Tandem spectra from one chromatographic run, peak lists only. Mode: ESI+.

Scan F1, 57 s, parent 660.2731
m/e,Int. [%]
246.1330,100
200.1278,26
228.1228,15
218.1386,14
247.1371,14
133.0490,12
97.0280,11
229.0705,8
115.0368,8
264.1441,7
132.1008,6
211.0565,6
378.1740,5
201.1291,5
642.2608,4
182.1144,4
229.1280,4
379.1746,4
152.0538,3
248.1381,3
510.2184,3
614.2713,3

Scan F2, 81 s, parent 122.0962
m/e,Int. [%]
105.0691,100
103.0542,52
77.0381,44
79.0550,20
95.0488,14
106.0689,11
97.0763,6
82.9348,5
79.9846,5
81.0326,5
96.9936,4
91.0501,4
104.0552,3

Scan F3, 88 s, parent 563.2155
m/e,Int. [%]
280.1180,100
234.1127,23
281.1236,20
262.1068,18
544.1988,9
178.0921,8
131.0561,7
97.0280,7
252.1232,7
133.0482,6
244.1008,6
115.0358,6
235.1208,5
216.1011,5
412.1609,5
166.0847,5
189.0876,4
86.0583,4
120.0792,4
136.0607,4
270.1138,3
91.0572,3

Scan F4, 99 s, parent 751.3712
m/e,Int. [%]
751.3710,100
301.1920,27
389.1227,21
469.2794,15
665.2960,14
540.5009,13
283.1039,13
613.6235,13
409.1085,13
486.6862,12
526.4887,12
438.2167,12
748.3387,12
234.0853,11
284.8803,11
192.0404,11
451.0337,11
522.1316,11
577.0182,11
278.8568,10
691.2767,10
468.2482,10

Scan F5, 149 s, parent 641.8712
m/e,Int. [%]
244.1286,100
229.1540,17
245.1308,15
147.0748,15
86.0962,14
173.1288,11
286.1409,10
640.3646,10
472.2430,9
226.1191,9
136.0753,8
187.1070,7
415.1901,6
227.1028,6
130.0485,6
216.1007,6
440.2500,5
215.1361,5
268.1303,5
639.3430,5
412.2192,5
270.1485,4

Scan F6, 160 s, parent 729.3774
m/e,Int. [%]
187.1068,100
389.2147,91
248.1419,88
276.1354,76
129.1010,72
86.0951,52
623.3171,41
233.1300,40
729.3868,37
424.1817,36
390.2164,34
231.1123,34
120.0803,30
495.2205,29
261.1315,28
371.2053,27
624.3243,26
372.1882,24
136.0770,23
536.2764,23
405.2098,22
232.1159,22

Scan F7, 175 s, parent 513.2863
m/e,Int. [%]
245.1121,100
120.0820,39
171.1482,36
86.0950,34
455.2679,33
456.2620,24
136.0792,23
342.1845,20
246.1151,19
358.2168,18
271.1955,18
302.1487,16
199.1416,13
339.1905,13
359.2173,12
143.1191,12
181.0927,12
292.1387,12
410.2450,12
255.1032,11
241.1326,11
306.1609,10

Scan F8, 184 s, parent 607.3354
m/e,Int. [%]
230.1127,100
365.2171,25
337.2273,18
213.1613,13
213.0867,12
245.1277,11
136.0761,10
155.0791,10
581.3471,8
231.1142,8
399.2007,8
232.1193,7
217.1366,7
185.1629,7
342.1806,7
562.2461,6
388.1877,5
233.1214,5
577.3812,5
183.1504,5
476.5804,4
592.3666,4

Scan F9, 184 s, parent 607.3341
m/e,Int. [%]
230.1134,100
337.2226,25
136.0753,24
365.2183,21
231.1167,15
213.1610,13
213.0880,12
594.3234,10
183.1519,10
133.0608,10
185.1656,10
217.1335,9
252.1348,8
399.2046,7
261.1268,7
376.2241,6
245.1253,6
155.0793,6
86.0958,6
400.1998,5
366.2246,4
479.2854,4

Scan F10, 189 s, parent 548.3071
m/e,Int. [%]
136.0750,100
339.2033,94
86.0955,59
249.1586,48
183.1479,46
502.2688,44
454.2281,29
143.1179,25
340.2050,23
101.0699,21
219.1336,19
106.0469,19
277.1540,18
211.1480,17
355.1551,17
250.1637,16
226.1184,13
435.2758,13
292.1294,12
102.0528,12
503.2756,11
264.1337,11

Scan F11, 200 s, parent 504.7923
m/e,Int. [%]
136.0753,100
339.2018,48
183.1476,30
249.1607,29
86.0951,20
211.1432,15
340.2056,13
137.0770,10
132.0998,9
502.2602,9
228.1722,9
277.1596,9
101.0680,7
84.0423,7
474.2748,7
367.2027,7
91.0552,6
292.1216,6
184.1527,6
250.1626,6
231.1645,6
242.1477,6

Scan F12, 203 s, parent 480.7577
m/e,Int. [%]
136.0749,100
86.0965,42
181.0962,36
292.1286,22
137.0779,14
165.0558,13
169.1326,11
227.1006,11
457.7347,11
293.1331,10
409.2056,10
120.0797,9
119.0477,9
275.1018,9
264.1279,9
338.1337,8
92.0557,8
147.0434,8
258.1086,8
466.2430,8
258.0771,8
429.2183,7

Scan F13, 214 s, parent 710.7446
m/e,Int. [%]
86.0964,100
199.1821,46
231.1762,29
563.6433,24
292.1286,22
266.1608,18
136.0727,18
227.1815,17
245.1240,15
491.2486,15
181.0989,15
120.0821,14
217.1406,14
474.2200,12
572.2540,12
574.2868,11
258.1077,11
340.2728,11
599.3120,11
647.3829,11
283.1658,11
422.9445,11

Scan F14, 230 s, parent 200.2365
m/e,Int. [%]
200.2352,100
116.1419,68
176.9800,14
91.0527,12
84.9607,10
140.9561,10
134.0128,8
162.0849,8
112.9300,7
76.9284,7
154.0641,7
155.9711,7

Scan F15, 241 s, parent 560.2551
m/e,Int. [%]
398.1787,100
443.7527,100
491.7062,98
557.2631,93
462.2086,89
524.2518,89
83.0856,82
158.9599,79
464.2253,79
169.0974,77
558.2323,77
353.8847,75
197.1320,73
402.7668,70
451.4803,66
525.2646,66
171.0603,64
377.0999,63
494.9893,63
113.1172,61
314.2042,61
256.9121,59

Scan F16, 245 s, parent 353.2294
m/e,Int. [%]
353.2287,100
179.0035,12
152.9884,11
331.2354,11
175.9052,10
351.1887,9
228.8499,8
315.0983,8
93.0714,8
241.1878,8
268.9150,7
231.0444,7
249.0883,6
317.2259,6
187.1564,6
171.1138,6
310.9130,6
146.1068,6
289.9049,6
164.9844,5
178.2139,5
335.2361,4

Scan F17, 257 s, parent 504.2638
m/e,Int. [%]
504.2635,100
486.2532,23
350.9457,15
86.0946,14
441.2223,12
350.0254,12
283.0074,11
272.8503,11
411.9600,10
419.8576,10
80.9482,10
326.9954,10
211.1398,9
368.8820,9
418.2747,9
224.9635,8
502.3227,8
183.0685,8
140.0649,8
428.9469,8
258.1579,7
352.7837,7

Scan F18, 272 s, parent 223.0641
m/e,Int. [%]
209.0121,100
207.0317,100
190.9995,39
192.8886,27
211.0051,19
163.0666,18
150.1257,17
197.9761,16
91.0593,15
86.0968,14
153.9684,14
192.9945,13
95.0823,13
131.9741,13
157.9316,13
116.9698,12
138.0058,12
80.0440,12
189.0173,12
200.9352,12
100.9311,11
151.0250,11

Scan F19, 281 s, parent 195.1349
m/e,Int. [%]
135.0453,100
107.0488,58
163.0381,10
108.0522,9
169.1351,9
83.9396,9
91.0519,8
165.0730,8
81.0677,7
125.1083,7
137.0710,7
102.9211,6
140.9538,6
162.8977,6
109.0566,5
156.8885,5

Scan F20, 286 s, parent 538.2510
m/e,Int. [%]
538.2498,100
520.2440,37
521.2523,14
502.2225,11
143.1228,9
120.9883,7
262.8785,7
422.0752,6
518.3121,6
201.1289,5
115.9622,5
478.9356,5
144.9858,5
238.8761,5
353.2411,5
326.1082,5
412.2566,5
508.2239,5
428.9817,5
432.7562,4
383.9636,3
361.1591,3

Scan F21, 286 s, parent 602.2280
m/e,Int. [%]
544.2624,100
545.2682,25
100.0104,12
253.0999,11
558.2565,11
443.1961,9
546.2858,9
341.0140,8
424.8871,8
320.9018,8
432.3492,8
232.8934,8
128.9552,8
372.9008,8
171.9829,7
456.1707,7
578.2467,7
358.8867,7
444.2461,7
543.7775,7
560.2446,7
584.1812,7

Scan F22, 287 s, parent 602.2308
m/e,Int. [%]
544.2688,100
545.2772,20
546.2797,20
117.9963,19
578.2432,18
201.0428,12
430.2231,11
99.9838,11
542.0246,11
561.3564,11
582.2238,11
429.0061,11
355.1811,10
463.2400,9
560.2162,9
164.9281,9
128.9552,9
543.2359,9
593.3799,9
283.0986,8
560.3810,8
541.2567,8

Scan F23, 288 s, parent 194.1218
m/e,Int. [%]
135.0418,100
107.0476,60
108.0534,14
81.0720,7
105.0403,7
128.0165,7
117.9348,7
120.9357,7
151.0961,6
123.9662,6
116.9284,5
154.9383,5
90.9025,3
136.0460,3
143.9279,3

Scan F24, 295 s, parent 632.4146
m/e,Int. [%]
355.2640,100
356.2661,46
431.2753,36
465.2509,27
373.2701,26
447.2436,18
483.2672,10
432.2722,8
357.2742,7
437.2726,5
259.1722,5
419.2652,5
374.2827,5
466.2651,5
149.1362,4
213.1684,4
632.4156,4
435.2528,4
337.2505,4
215.1767,4
237.1632,4
245.1478,4

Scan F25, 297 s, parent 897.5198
m/e,Int. [%]
489.2341,100
491.2366,28
490.2375,19
453.2572,19
431.2787,15
492.2300,8
365.4159,6
897.5081,6
432.2747,5
86.0953,4
80.9455,4
857.5336,4
855.5286,3
678.8536,3
861.5253,3
877.5020,3
545.1974,3
231.1003,3
495.2610,3
755.9885,3
243.1349,2
319.6672,2

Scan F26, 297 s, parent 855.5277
m/e,Int. [%]
855.5305,100
465.2480,95
447.2392,82
431.2727,41
448.2476,35
483.2689,35
453.2577,34
414.3058,19
355.2534,17
650.1470,14
466.2577,11
632.8529,11
120.0801,10
426.9189,10
239.1483,10
553.8196,9
339.2661,9
339.2045,9
805.9570,9
245.0736,9
432.2699,9
651.3793,9

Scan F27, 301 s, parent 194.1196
m/e,Int. [%]
135.0444,100
107.0483,70
108.0514,18
95.0467,12
136.0984,10
194.1206,9
92.0260,8
124.0372,8
132.9252,7
177.9235,7
127.8287,6
127.0529,6
137.0958,6
153.0625,6
135.0901,5
165.1146,5
136.8307,4
105.0064,4
134.0322,4

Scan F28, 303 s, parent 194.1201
m/e,Int. [%]
135.0412,100
107.0490,53
146.9142,9
85.0296,8
181.9371,8
132.9296,7
105.0333,6
181.0153,5
124.1100,5
81.0705,5
98.0557,5
136.0454,4
178.0870,4
100.9921,4

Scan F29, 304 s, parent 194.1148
m/e,Int. [%]
135.0433,100
107.0510,63
108.0509,15
109.0784,10
97.9966,9
77.0418,8
136.0522,8
152.0679,8
86.9523,7
150.0541,6
149.9600,6
191.0675,6
188.0139,5
126.0641,3

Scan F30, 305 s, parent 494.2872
m/e,Int. [%]
494.2843,100
316.9060,16
314.0078,10
129.9561,9
368.2986,9
154.9385,9
253.0953,8
451.0440,8
419.2495,8
240.9160,8
284.1577,8
248.9034,7
325.0042,7
480.1266,7
466.2488,7
338.7810,7
347.1906,7
340.2438,6
250.1820,6
271.1096,6
348.9095,6
197.0738,6

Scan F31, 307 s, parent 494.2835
m/e,Int. [%]
494.2853,100
80.9476,12
491.7908,11
120.0076,10
288.9200,10
284.0573,9
198.9224,9
246.8718,8
350.8337,8
189.0127,8
137.0990,8
413.9723,7
447.2523,7
320.1678,7
250.9862,7
389.9771,7
465.2421,7
371.1768,6
430.2295,6
466.2478,6
468.2238,6
292.2157,5

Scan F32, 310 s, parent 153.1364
m/e,Int. [%]
153.1371,100
112.1007,10
124.0936,10
96.0695,8
125.1087,7
138.1123,5

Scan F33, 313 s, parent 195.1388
m/e,Int. [%]
135.0440,100
107.0477,60
132.0739,17
109.0554,12
98.0569,10
112.0744,9
137.0967,9
140.0839,8
135.0945,8
136.0467,8
91.0523,8
134.0608,8
137.1663,6

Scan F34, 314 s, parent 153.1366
m/e,Int. [%]
153.1377,100
96.0770,14
107.0488,10
115.9400,10
135.0130,9

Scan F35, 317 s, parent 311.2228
m/e,Int. [%]
186.9215,100
156.8876,65
158.9362,58
270.3102,58
267.1245,57
188.9233,51
173.1358,50
248.8941,50
128.1373,46
122.9912,43
251.1199,43
187.1156,39
225.0404,39
194.9441,38
163.0720,35
271.1602,35
160.9207,24

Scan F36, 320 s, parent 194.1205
m/e,Int. [%]
135.0444,100
107.0485,81
136.0424,14
91.0558,9
122.0719,9
121.0494,7
163.0422,7
105.0435,7
95.0499,6
194.1169,6
152.9739,5
137.9632,5
108.0495,4
84.9577,4

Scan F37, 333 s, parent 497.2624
m/e,Int. [%]
437.1936,100
124.9932,18
438.2023,13
83.0585,12
158.9572,7
366.0972,7
303.1236,6
161.0092,5
269.0811,5
307.0855,5
471.1721,5
347.8581,5
154.9996,5
453.2426,5
100.9740,4
297.8252,4
80.9491,4
98.9748,4
453.1545,4
161.0938,4
259.0665,4
218.8812,4

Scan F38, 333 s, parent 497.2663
m/e,Int. [%]
437.1909,100
438.1962,26
262.9128,11
90.9771,10
408.7474,10
349.1460,9
83.0623,9
239.0584,9
439.1984,9
186.9096,8
187.1073,8
302.0298,8
251.0586,8
266.9316,8
306.1499,7
437.3911,7
433.0573,7
435.2459,7
495.1360,6
142.9309,6
269.0771,6
453.2488,6

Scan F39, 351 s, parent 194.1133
m/e,Int. [%]
135.0441,100
107.0492,76
170.9650,15
109.0939,12
119.0841,12
108.0507,11
140.9492,11
177.0994,7
77.0392,6
108.8444,6

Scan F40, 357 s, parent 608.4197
m/e,Int. [%]
357.2799,100
449.2578,30
358.2838,27
431.2451,20
467.2683,17
450.2625,8
468.2730,6
412.2760,6
215.1786,5
403.7696,4
403.2735,4
221.1555,4
261.1866,4
359.2853,3
394.2587,3
432.2513,3
149.1300,3
135.1166,3
243.2105,3
413.2405,3
412.7711,3
247.1680,3

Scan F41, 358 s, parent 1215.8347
m/e,Int. [%]
823.5394,100
824.5422,54
829.5588,32
825.5490,16
437.2644,13
830.5670,7
431.2600,4
826.5463,3
827.5459,3
438.2678,2
822.5455,2
831.5710,1
435.2615,1

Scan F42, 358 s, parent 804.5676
m/e,Int. [%]
415.2819,100
416.2845,21
433.2922,16
357.2787,3
434.2959,3
413.2659,2
608.4184,2
608.9191,2
417.2892,2

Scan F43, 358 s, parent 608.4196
m/e,Int. [%]
357.2773,100
449.2542,26
358.2827,20
431.2470,15
467.2647,11
432.2514,8
339.2697,6
403.2685,6
359.2844,5
413.2358,5
412.2716,5
247.1703,4
261.1823,4
147.1137,4
394.2717,4
468.2877,3
608.4252,3
243.2126,3
229.1931,3
450.2574,3
167.1083,3
263.1954,3

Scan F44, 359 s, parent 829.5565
m/e,Int. [%]
437.2633,100
437.1957,32
438.2667,24
184.0735,18
438.1908,9
829.5558,9
415.2790,9
439.2644,5
455.2722,4
450.2665,4
416.2838,3
432.2479,3
340.2661,2
439.1953,2
185.0791,2
433.2904,2
357.2731,2
431.2393,2
564.2313,2
567.2306,2
624.9465,2
435.2471,2

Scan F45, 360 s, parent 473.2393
m/e,Int. [%]
415.2808,100
437.2657,61
80.9478,37
413.2379,31
82.9438,29
431.2388,23
473.2339,22
449.2570,17
433.2903,14
415.2376,14
357.2797,11
155.9883,10
419.2574,9
435.2502,8
442.2166,8
433.2123,8
430.7245,8
440.7465,8
416.2827,7
319.1962,7
365.0790,7
414.3605,7

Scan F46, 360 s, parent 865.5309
m/e,Int. [%]
473.2404,100
475.2399,31
437.2652,22
474.2478,22
80.9466,9
476.2371,8
635.3935,4
158.9653,4
415.2915,3
438.2778,3
439.2735,3
474.3769,2
478.2933,2
803.3777,2
407.1611,2
370.9397,2
446.1220,2
453.1717,2
422.9688,2
431.2455,2
449.2568,2
843.5157,2

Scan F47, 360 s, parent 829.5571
m/e,Int. [%]
437.2619,100
438.2657,27
437.1924,25
184.0718,25
829.5504,12
439.2722,11
415.2790,9
438.1995,8
435.2574,5
431.2353,4
440.2682,4
185.0874,4
519.3218,3
434.3110,3
449.2638,3
757.5432,3
814.7068,3
683.2222,3
467.2719,3
357.2771,2
679.1666,2
203.1058,2

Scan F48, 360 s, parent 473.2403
m/e,Int. [%]
80.9465,100
437.2660,67
415.2821,62
82.9443,23
432.2518,22
433.3100,22
413.2349,19
438.2604,17
449.2438,14
431.2472,13
175.0816,13
182.0385,11
450.2570,10
357.2696,10
467.2656,10
416.2846,9
417.2951,9
292.9236,9
321.0367,8
471.4174,8
415.2122,8
468.2732,7

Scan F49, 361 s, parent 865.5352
m/e,Int. [%]
473.2411,100
475.2371,33
437.2650,22
474.2442,20
80.9472,9
476.2425,8
438.2644,6
449.2632,5
825.5638,5
82.9456,4
415.2859,4
205.1128,3
611.2127,3
730.2393,3
608.8745,3
145.0691,2
514.2241,2
497.2074,2
440.2531,2
827.5302,2
359.2191,2
435.2444,2

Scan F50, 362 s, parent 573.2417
m/e,Int. [%]
437.2653,100
438.2722,35
217.0383,14
215.0618,12
316.8253,12
527.2304,12
353.1700,11
254.2081,11
177.0881,10
265.0847,9
477.9998,9
495.1556,9
529.1572,9
519.2002,9
553.1587,8
431.2441,8
278.9116,8
443.2646,8
535.2198,7
570.4185,7
449.2493,7
505.2392,7

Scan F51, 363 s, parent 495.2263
m/e,Int. [%]
437.2599,100
90.9759,25
438.2705,24
356.1564,12
396.9073,12
495.2317,11
185.0944,10
357.1559,10
379.1758,10
455.2838,9
211.1466,9
395.1125,9
415.1718,9
259.0894,8
439.1745,8
441.0550,8
401.1573,8
358.2771,8
379.2407,8
361.1537,7
158.9601,7
164.1039,6

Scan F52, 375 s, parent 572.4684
m/e,Int. [%]
572.4719,100
437.2745,25
310.9301,17
222.9100,15
317.2150,15
570.3559,14
234.9164,12
326.8364,11
202.9028,10
464.2307,10
446.9237,9
372.2558,8
128.9540,8
318.8860,7
230.9299,7
435.2299,7
459.2589,7
539.3065,6
569.3066,6
458.8854,6
490.9799,6
292.8912,6

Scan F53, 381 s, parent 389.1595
m/e,Int. [%]
247.0453,100
229.0350,57
287.0551,53
211.0238,39
323.0775,25
324.0861,23
248.0458,22
91.0522,21
305.0662,18
288.0602,13
306.0633,10
321.8725,9
309.0641,9
361.1942,8
369.2621,8
249.0539,7
375.1621,7
195.0967,7
231.0448,7
165.0701,7
387.1919,7
325.0683,7

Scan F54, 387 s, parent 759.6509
m/e,Int. [%]
184.0728,100
226.9498,18
419.1806,15
185.0776,9
186.0804,8
421.2265,8
185.0401,6
440.8004,6
454.1879,6
211.0912,6
474.9033,6
641.6229,5
90.9779,5
129.0992,5
478.8524,5
218.9252,5
302.1486,5
502.2207,5
200.9517,5
488.8939,5
422.2213,4
466.8181,4

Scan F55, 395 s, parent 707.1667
m/e,Int. [%]
184.0716,100
707.1643,37
362.9292,9
367.1447,6
565.5460,6
158.9563,6
436.8764,6
277.1299,5
368.8902,5
226.0415,5
238.9313,5
673.4521,5
366.9397,5
689.4446,5
585.1822,5
83.0588,5
252.8720,5
437.2599,5
200.9478,4
690.2935,4
185.0738,4
232.9168,4

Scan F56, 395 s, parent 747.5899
m/e,Int. [%]
184.0724,100
200.9507,41
264.2716,12
564.3578,8
606.5595,8
336.9288,8
419.2574,8
322.9072,7
478.4496,7
98.9834,6
126.0547,6
689.6181,6
604.5322,6
89.0577,6
408.9142,6
466.3568,6
90.9773,6
225.1436,6
268.8681,6
95.0849,5
348.9383,5
420.9198,5

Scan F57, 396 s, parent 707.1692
m/e,Int. [%]
184.0724,100
707.1687,99
355.0641,12
227.9588,9
174.9725,8
692.9534,7
437.2734,6
185.0780,6
223.0648,6
437.1883,6
705.4499,5
186.0750,5
206.8928,5
420.8527,5
567.0320,5
285.0032,5
187.0356,5
371.0502,5
436.8753,5
326.8901,5
373.2334,5
594.8628,5

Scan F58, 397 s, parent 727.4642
m/e,Int. [%]
184.0715,100
727.4614,55
200.9500,19
666.4861,14
185.8958,13
86.0970,13
226.9530,13
713.5921,12
441.2354,11
90.9749,11
267.3298,11
362.9277,10
669.4838,10
320.8651,10
400.8478,10
502.4910,10
662.9814,9
266.9285,9
664.2344,9
195.0046,8
488.7990,8
542.5130,8

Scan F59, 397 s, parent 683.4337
m/e,Int. [%]
683.4348,100
355.0713,16
411.1250,9
184.0745,8
275.9044,8
409.1895,8
530.8468,8
200.0979,7
388.9558,7
226.9471,7
352.9035,7
500.1202,7
292.2975,6
344.8462,6
617.2482,6
322.8455,6
346.2379,6
624.4171,6
90.9727,6
299.0555,6
379.1681,6
142.0930,6

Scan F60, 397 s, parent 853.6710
m/e,Int. [%]
794.5969,100
670.6077,98
853.6766,77
795.6097,73
671.6139,66
184.0723,42
446.9030,18
672.6107,17
226.9547,17
793.5952,15
204.0848,15
668.6097,15
86.0951,14
378.9195,14
310.9223,12
174.9579,12
536.8758,11
792.5936,11
669.6271,11
465.2737,11
691.6069,11
796.6028,11

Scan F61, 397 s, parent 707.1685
m/e,Int. [%]
707.1719,100
184.0735,43
200.9526,10
86.0940,6
90.9744,5
185.0734,5
699.7880,4
345.9788,4
174.9563,4
226.9517,4
373.8828,4
422.9994,4
636.9764,3
355.0910,3
532.8402,3
228.9552,3
289.1288,3
299.0537,3
501.2430,3
607.7853,3
158.9615,3
155.1770,3

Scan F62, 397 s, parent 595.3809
m/e,Int. [%]
595.3827,100
184.8865,13
158.9631,12
200.9507,12
252.8690,10
509.2414,7
311.2974,6
362.1219,6
351.1823,6
535.2894,6
557.3625,6
548.1428,6
593.4448,6
277.2108,6
128.9502,5
264.9294,5
167.0695,5
352.9237,5
492.8215,5
227.9527,5
320.8678,5
102.0722,5

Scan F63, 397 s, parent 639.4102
m/e,Int. [%]
639.4058,100
226.9513,11
637.1163,11
329.9844,10
264.2668,9
80.0520,8
401.1543,7
582.7833,7
200.9491,6
375.1808,6
451.2164,6
619.1810,6
622.1486,6
95.0854,6
569.1657,6
153.1280,5
158.9569,5
421.3458,5
242.9614,5
636.4335,5
636.9130,5
297.8539,5

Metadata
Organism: Cutibacterium acnes
Acquired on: maXis
Run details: time: 72 h anaerobic incubation; strain: Propionibacterium acnes HL043PA2; medium: fecal culture medium with bile salts; method: polar C18 reverse phase, positive ESI, maXis Q-ToF; extract: methanol; material: bacterial culture
Data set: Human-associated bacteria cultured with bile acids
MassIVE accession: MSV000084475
